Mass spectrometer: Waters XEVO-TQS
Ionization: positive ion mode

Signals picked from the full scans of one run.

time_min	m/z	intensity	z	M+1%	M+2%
3.35	831.730	3.2e7	-	-	-
3.37	686.435	3.3e7	-	-	-
3.39	334.692	4.8e7	-	-	-
3.41	831.666	3.1e7	-	-	-
3.43	832.818	3.2e7	-	-	-
3.43	832.242	3.1e7	-	-	-
3.47	536.397	3.8e7	-	-	-
3.47	759.723	3.8e7	-	-	-
3.47	831.922	3.8e7	-	-	-
3.47	759.659	3.6e7	-	-	-
3.48	536.013	6.5e7	-	-	-
3.48	536.205	5.8e7	-	-	-
3.48	327.330	4.2e7	-	-	-
3.48	712.486	3.7e7	-	-	-
3.48	831.858	3.7e7	-	-	-
3.48	240.138	3.4e7	-	-	-
3.48	759.403	3.1e7	-	-	-
3.50	612.505	3.4e7	-	-	-
3.50	239.946	3.4e7	-	-	-
3.50	759.339	3.3e7	-	-	-
3.50	759.467	3.3e7	-	-	-
3.50	537.229	3.0e7	-	-	-
3.52	759.787	3.8e7	-	-	-
3.52	712.550	3.6e7	-	-	-
3.52	240.394	3.6e7	-	-	-
3.52	759.595	3.5e7	-	-	-
3.52	832.946	3.3e7	-	-	-
3.54	535.885	6.4e7	-	-	-
3.54	536.141	6.1e7	-	-	-
3.54	612.377	4.3e7	-	-	-
3.54	758.379	4.2e7	-	-	-
3.54	536.845	3.5e7	-	-	-
3.54	832.690	3.0e7	-	-	-
3.54	240.458	3.0e7	-	-	-
3.56	535.757	5.6e7	-	-	-
3.56	535.693	5.5e7	-	-	-
3.56	536.269	5.3e7	-	-	-
3.56	612.313	4.9e7	-	-	-
3.56	536.333	4.7e7	-	-	-
3.56	362.666	4.1e7	-	-	-
3.56	831.986	3.9e7	-	-	-
3.56	832.050	3.8e7	-	-	-
3.56	831.794	3.5e7	-	-	-
3.56	832.178	3.5e7	-	-	-
3.58	535.949	6.7e7	-	-	-
3.58	535.821	6.3e7	-	-	-
3.58	536.077	6.3e7	-	-	-
3.58	535.629	5.2e7	-	-	-
3.58	535.565	4.2e7	-	-	-
3.58	240.330	3.8e7	-	-	-
3.58	759.275	3.7e7	-	-	-
3.58	537.037	3.7e7	-	-	-
3.58	832.114	3.5e7	-	-	-
3.58	536.909	3.4e7	-	-	-
3.58	536.461	3.4e7	-	-	-
3.60	315.807	4.3e7	-	-	-
3.60	316.383	4.3e7	-	-	-
3.60	760.043	4.0e7	-	-	-
3.60	537.101	3.3e7	-	-	-
3.62	752.042	1.3e8	-	-	-
3.62	752.106	1.3e8	-	-	-
3.62	751.850	1.3e8	-	-	-
3.62	751.914	1.3e8	-	-	-
3.62	316.063	5.8e7	-	-	-
3.62	315.999	5.4e7	-	-	-
3.62	316.191	5.3e7	-	-	-
3.62	316.319	5.2e7	-	-	-
3.62	316.127	5.0e7	-	-	-
3.62	316.255	5.0e7	-	-	-
3.62	315.935	4.8e7	-	-	-
3.62	315.871	4.5e7	-	-	-
3.62	316.447	4.0e7	-	-	-
3.62	515.850	3.9e7	-	-	-
3.62	760.171	3.5e7	-	-	-
3.64	751.978	1.3e8	-	-	-
3.64	752.810	1.3e8	-	-	-
3.64	752.170	1.3e8	-	-	-
3.64	752.234	1.3e8	-	-	-
3.64	752.298	1.3e8	-	-	-
3.64	752.362	1.3e8	-	-	-
3.64	752.746	1.3e8	-	-	-
3.64	752.490	1.3e8	-	-	-
3.64	752.682	1.3e8	-	-	-
3.64	752.618	1.3e8	-	-	-
3.64	752.554	1.3e8	-	-	-
3.64	752.426	1.3e8	-	-	-
3.64	751.530	1.3e8	-	-	-
3.64	753.322	1.3e8	-	-	-
3.64	753.258	1.3e8	-	-	-
3.64	753.194	1.3e8	-	-	-
3.64	753.130	1.3e8	-	-	-
3.64	753.066	1.3e8	-	-	-
3.64	751.594	1.3e8	-	-	-
3.64	752.938	1.3e8	-	-	-
3.64	753.002	1.3e8	-	-	-
3.64	751.658	1.3e8	-	-	-
3.64	751.722	1.3e8	-	-	-
3.64	751.786	1.3e8	-	-	-
3.64	752.874	1.3e8	-	-	-
3.64	753.386	1.3e8	-	-	-
